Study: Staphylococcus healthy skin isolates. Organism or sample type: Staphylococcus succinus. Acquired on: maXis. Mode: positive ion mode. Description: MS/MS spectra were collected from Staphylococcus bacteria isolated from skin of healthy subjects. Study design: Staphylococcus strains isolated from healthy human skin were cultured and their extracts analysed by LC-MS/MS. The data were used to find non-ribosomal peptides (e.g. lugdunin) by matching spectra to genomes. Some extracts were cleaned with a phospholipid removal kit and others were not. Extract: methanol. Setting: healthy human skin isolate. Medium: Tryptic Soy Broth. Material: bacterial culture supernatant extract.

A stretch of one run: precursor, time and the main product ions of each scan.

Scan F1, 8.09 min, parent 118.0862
117.9663/142 118.0533/111 118.0861/999

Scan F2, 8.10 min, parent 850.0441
167.9301/98 227.8987/89 248.8941/97 339.9261/172
340.9127/127 372.6955/75 429.0596/82 440.9160/136
473.2628/84 483.3518/98 518.6214/75 543.9423/139
563.9012/82 578.3859/120 635.9652/75 655.9539/91
807.9097/155 807.9777/654 808.0129/999 809.9875/155
811.0126/118 850.0481/327

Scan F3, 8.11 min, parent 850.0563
173.9723/218 175.9847/379 227.9228/285 232.8852/192
241.0877/176 317.9306/173 356.0682/188 383.3171/199
388.9922/237 427.9402/210 458.7953/184 479.3193/192
522.6624/173 524.9404/188 543.9750/169 563.9533/300
676.9468/184 787.2416/176 807.8815/184 807.9946/999
847.2501/207 850.0594/868

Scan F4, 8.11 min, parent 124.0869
123.0870/70 124.0566/47 124.0885/999

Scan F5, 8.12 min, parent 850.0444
185.9452/115 235.9684/106 264.9296/91 317.9408/122
320.9200/104 340.9251/80 348.9718/93 371.2431/80
411.9723/132 431.9027/83 523.9576/93 546.9892/107
556.9609/85 563.9792/124 622.6382/87 627.9568/87
637.8679/89 656.9513/111 675.9752/185 807.9082/158
807.9974/999 809.0098/213

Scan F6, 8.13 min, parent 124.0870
115.9644/100 124.0859/999

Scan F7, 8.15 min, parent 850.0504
178.1544/167 245.9223/138 246.8831/140 266.9305/111
277.1469/143 319.9178/148 329.9882/98 355.0485/98
432.9661/118 450.3558/101 460.9960/108 543.9580/96
563.9688/96 675.7091/93 675.8683/93 698.0288/133
807.8164/138 808.0038/999 808.9536/101 809.0075/170
826.0305/121 850.0514/330

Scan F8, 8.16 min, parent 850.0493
87.0269/179 178.0567/117 216.9642/124 319.9275/350
348.9644/128 411.8992/119 411.9450/181 436.9608/140
446.7213/121 484.6676/133 509.7226/137 591.9467/112
612.2786/117 621.7999/160 675.9958/213 695.9698/149
807.9056/229 807.9988/999 809.0017/325 811.8778/142
847.5428/144 850.0558/259

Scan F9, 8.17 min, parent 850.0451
154.9829/107 233.8940/131 242.8635/129 243.9471/134
247.9228/115 267.9115/115 299.9265/131 317.1724/129
354.7538/129 359.9301/105 391.9372/121 431.9520/126
563.9611/118 655.9792/231 675.9716/330 693.9929/118
696.1467/102 805.7153/129 807.8503/150 808.0004/999
809.0337/280 850.0516/338

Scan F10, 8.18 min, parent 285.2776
83.0505/98 97.1070/22 104.0749/65 150.0949/81
157.1223/63 198.8511/99 200.1368/116 202.1833/65
205.1606/107 215.1973/78 225.1031/58 237.2112/80
267.2181/85 267.2643/107 281.9047/83 285.2746/999

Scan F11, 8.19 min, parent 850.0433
227.9339/126 228.9136/105 246.9177/143 288.0015/92
319.2251/78 348.9687/80 359.9522/118 388.9733/122
411.9197/84 484.1381/90 537.3648/84 562.8469/145
563.9375/92 669.8184/80 675.9646/325 676.9017/105
787.8380/101 807.8917/143 808.0004/999 808.7924/94
808.9949/311 850.0558/468

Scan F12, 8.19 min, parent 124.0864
124.0660/118 124.0867/999

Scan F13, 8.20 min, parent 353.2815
95.0855/833 233.1164/759 331.2766/833 331.3029/759
332.2886/999 337.2935/518

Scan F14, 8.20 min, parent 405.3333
130.0503/44 309.0983/32 348.1605/26 349.3384/51
367.1742/38 403.3206/52 405.3327/999

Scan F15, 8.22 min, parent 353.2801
153.1038/882 181.0799/574 250.9680/584 310.3093/393
331.3072/999 351.0795/436 351.1377/404

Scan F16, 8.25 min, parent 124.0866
124.0331/124 124.0869/999

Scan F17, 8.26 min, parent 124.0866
123.0903/142 124.0268/63 124.0410/77 124.0874/999

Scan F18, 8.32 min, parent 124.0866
123.9643/113 124.0581/160 124.0867/999

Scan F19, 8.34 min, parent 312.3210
135.1204/48 226.7785/65 254.1437/72 270.2785/93
271.2755/37 293.2913/54 312.3233/999

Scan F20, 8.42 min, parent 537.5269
253.0855/69 254.2457/70 257.2159/60 272.2734/100
281.1277/73 281.2444/50 281.2914/327 282.2781/999
282.8279/73 283.2834/340 285.0787/69 285.2767/75
299.3008/399 300.3054/89 310.3195/83 313.2532/76
342.7768/69 359.0484/60 517.2501/63 520.4844/66
521.1152/63 537.5269/713

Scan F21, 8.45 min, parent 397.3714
111.0994/117 142.1130/108 163.1469/130 181.1896/80
182.0840/121 184.1641/99 185.1553/106 211.2440/128
212.2001/212 228.1928/149 240.2656/121 268.2652/82
282.2555/93 309.2489/112 321.2911/134 321.3130/121
338.2913/147 338.3362/999 339.3437/138 361.3392/145
361.3669/99 395.0426/78

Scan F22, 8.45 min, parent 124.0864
123.9694/91 124.0873/999 124.4316/20

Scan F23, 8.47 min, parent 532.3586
107.0881/220 156.0739/146 229.1480/293 249.0168/120
249.0588/113 305.1295/140 361.1871/203 362.2077/70
417.2399/273 418.2502/117 427.2727/50 440.4032/180
442.4080/137 450.9155/77 473.3165/999 474.3196/127
493.4202/57 495.2849/306 515.4081/100 530.2661/113

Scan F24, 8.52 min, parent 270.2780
210.0571/125 270.2776/999

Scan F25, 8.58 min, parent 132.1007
86.0951/149 121.9665/202 132.0989/999

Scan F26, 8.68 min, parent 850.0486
113.0699/60 182.1397/58 195.0613/80 245.0051/53
248.9006/97 269.1613/66 287.9934/58 328.9644/77
335.1313/54 388.0426/59 411.9339/59 503.9611/80
563.9011/99 563.9698/127 583.9527/85 675.8748/59
675.9298/96 675.9941/70 807.8798/56 808.0057/999
809.0152/79 850.0506/262

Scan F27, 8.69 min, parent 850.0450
206.8724/91 227.9201/60 228.9153/67 230.9287/71
284.9077/70 299.9194/58 319.9149/108 319.9427/60
359.9461/64 430.7266/60 433.0292/84 439.9836/61
483.9408/64 523.9673/80 543.9641/101 583.9446/60
675.9894/83 765.9490/61 807.8326/88 808.0007/999
809.0038/296 850.0327/390

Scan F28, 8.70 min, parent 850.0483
230.8811/93 248.9126/109 258.9630/99 268.9268/95
299.9178/97 318.9641/105 319.9427/105 379.0339/97
433.1829/103 451.9581/279 523.9527/101 636.9426/99
655.3223/97 655.9954/116 675.9958/246 807.7456/101
807.7957/109 807.9369/258 808.0056/999 809.0202/244
809.4694/140 850.0463/365

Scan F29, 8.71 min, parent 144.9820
121.9653/761 122.0093/39 122.0638/50 123.9679/152
131.9617/133 144.9793/999

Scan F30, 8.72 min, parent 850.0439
176.0652/86 224.0670/102 233.1750/95 234.9644/82
236.9512/114 248.9105/78 256.9835/114 299.8766/78
319.9372/191 359.9485/106 371.0872/94 411.9433/125
635.9813/80 675.9596/254 676.9644/85 720.8890/83
807.8743/103 807.9141/308 808.0006/999 808.9998/260
810.0468/85 850.0363/432

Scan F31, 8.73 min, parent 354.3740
168.9199/761 205.0089/317 237.1529/967 266.2923/698
284.2879/571 313.3164/254 335.2160/444 337.2376/999

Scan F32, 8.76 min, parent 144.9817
86.0451/135 121.9656/392 122.1250/39 131.9559/98
144.9837/999

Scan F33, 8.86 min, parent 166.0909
139.0906/999

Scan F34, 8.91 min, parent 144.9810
102.0514/139 103.9547/119 121.8870/62 121.9148/162
121.9625/875 144.9835/999

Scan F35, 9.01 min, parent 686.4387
138.1055/134 175.1238/145 248.1232/131 328.0551/66
364.7583/27 417.1430/93 441.2196/73 467.3102/102
478.7597/34 519.1730/43 577.8359/29 580.6813/93
599.9359/102 621.4180/100 653.5494/25 684.4449/32
686.4371/999

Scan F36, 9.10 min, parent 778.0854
224.0702/329 266.9967/205 275.1257/223 281.0433/258
285.0136/226 286.0185/258 297.0813/239 299.0294/289
299.0612/531 300.0119/211 355.0728/335 359.0261/583
371.0941/751 373.0304/242 383.1429/208 439.1849/258
445.1221/335 551.3342/226 693.9820/999 695.0085/350
736.0433/447 776.2200/223

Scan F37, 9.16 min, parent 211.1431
166.1228/86 211.1423/999

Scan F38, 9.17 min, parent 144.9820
103.9532/209 121.9482/201 121.9670/278 122.1052/51
123.9689/238 144.9853/999

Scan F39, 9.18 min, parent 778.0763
91.0562/236 194.0780/173 216.9673/196 225.9359/179
245.9420/156 268.9796/143 286.9985/226 317.9297/186
360.0021/212 371.0890/189 403.1021/176 413.3042/163
417.0544/169 429.9542/319 432.1625/156 433.0701/159
445.1305/226 449.9581/202 561.9704/325 693.9103/272
693.9915/999 736.0746/309

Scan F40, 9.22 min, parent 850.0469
95.0803/54 98.0662/54 117.0885/74 146.9848/60
177.1598/72 223.0772/52 225.0350/56 228.9073/57
256.9641/69 257.9407/55 291.2243/52 328.9702/72
387.0252/55 451.9551/101 469.9510/66 523.9532/135
563.9553/61 655.9731/98 675.9781/87 807.9233/58
808.0071/999 809.0013/139

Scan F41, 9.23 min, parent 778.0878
80.9451/112 182.9574/139 232.1378/107 259.0872/176
281.0397/117 299.0582/166 360.9939/112 373.0528/107
374.1003/136 446.1253/131 449.9657/211 561.9738/149
562.8867/126 607.4533/121 693.8240/166 693.9511/407
693.9930/999 694.9385/131 735.9197/174 736.0531/374
737.0276/131 778.0930/354

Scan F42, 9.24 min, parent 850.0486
118.0780/64 188.1728/76 233.1800/90 245.0027/72
257.2057/61 287.0222/67 317.9381/66 329.9818/61
372.0958/98 391.9218/79 439.9949/100 451.9579/127
469.9566/71 543.9557/65 579.1326/66 582.4445/74
655.9753/95 675.9827/196 807.8461/64 808.0076/999
808.9839/229 850.0577/338

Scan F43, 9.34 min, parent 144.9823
117.9333/43 121.9294/236 121.9629/999 126.0541/233

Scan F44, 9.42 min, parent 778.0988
97.0691/192 173.0657/103 233.0113/80 234.9704/85
281.0651/105 289.9318/74 301.0456/114 311.2982/95
317.9537/101 355.0600/111 371.2355/101 383.1431/80
508.7639/105 562.9675/97 693.4557/78 693.9988/999
694.9692/145 696.0291/95 735.9828/145 736.0186/155
741.5317/83 778.0944/149

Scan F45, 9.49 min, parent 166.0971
79.0441/546 109.1007/690 120.0798/525 122.1051/999
131.0473/391

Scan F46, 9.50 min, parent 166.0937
94.0427/208 124.0628/229 124.0863/279 166.0960/999

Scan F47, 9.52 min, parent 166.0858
103.0701/999 124.0536/861 131.0504/538

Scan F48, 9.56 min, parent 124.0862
123.0895/130 124.0554/126 124.0864/999

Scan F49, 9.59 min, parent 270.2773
132.0716/999 146.0146/646 167.1244/999 251.2121/842
253.1529/862

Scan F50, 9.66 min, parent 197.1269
169.1282/999

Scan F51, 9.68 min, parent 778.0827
223.0612/170 245.9361/170 248.9155/147 273.1949/220
282.0557/184 299.0727/157 302.0549/170 317.9208/174
318.9291/140 326.2109/190 361.9403/137 409.9675/197
429.9566/291 447.0941/154 449.9434/144 561.9881/257
582.9896/154 693.8618/137 693.9761/999 736.0617/328
760.7261/144 778.0872/311

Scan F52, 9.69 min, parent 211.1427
98.0554/24 151.0878/104 195.0771/75 195.1112/69
211.1397/999

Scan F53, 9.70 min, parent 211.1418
127.0108/46 184.1636/42 211.1407/999

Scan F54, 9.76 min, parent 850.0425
203.0047/123 247.9295/114 249.9023/100 285.0045/116
319.9483/228 357.9523/128 359.9380/119 370.9745/109
371.0352/98 372.9894/140 451.9304/140 498.3644/109
523.9677/135 543.9547/200 563.9669/102 583.9761/98
672.8604/142 675.9760/179 807.9045/116 807.9921/999
809.0073/251 850.0414/515

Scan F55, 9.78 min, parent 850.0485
161.9725/114 175.9880/127 232.9202/97 233.1686/112
236.9531/135 236.9770/93 274.9860/129 284.1112/103
300.9475/129 317.9386/186 319.9117/91 359.9408/99
371.1012/112 471.9635/114 563.9401/91 655.9821/116
675.9756/331 782.9267/91 808.0086/999 808.9937/394
810.0123/137 850.0510/422

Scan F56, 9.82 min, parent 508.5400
96.0422/90 167.1211/90 183.2143/80 197.1273/107
223.9746/78 227.1830/74 237.8917/78 251.1276/69
253.1284/75 254.2486/54 255.2466/84 256.2512/57
256.2750/117 257.2423/62 265.1624/77 299.2863/71
326.3046/81 327.2033/72 365.0883/89 490.5471/72
506.8362/66 508.5418/999

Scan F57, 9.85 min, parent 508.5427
117.0652/128 199.8574/93 211.1376/82 218.9745/112
254.2696/144 256.2661/137 265.1826/35 270.3180/72
281.3000/179 282.2809/49 285.2886/147 299.3046/70
300.3142/114 381.1712/72 419.8103/102 450.9881/61
506.4223/77 506.5432/35 508.5489/999

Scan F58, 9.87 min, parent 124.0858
123.0892/100 123.9874/14 124.0588/139 124.0877/999

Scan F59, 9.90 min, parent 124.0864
123.0632/20 123.0949/155 124.0298/27 124.0860/999

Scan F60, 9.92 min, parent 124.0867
107.0634/42 124.0860/999

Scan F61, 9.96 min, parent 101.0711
90.9434/180 101.0684/999
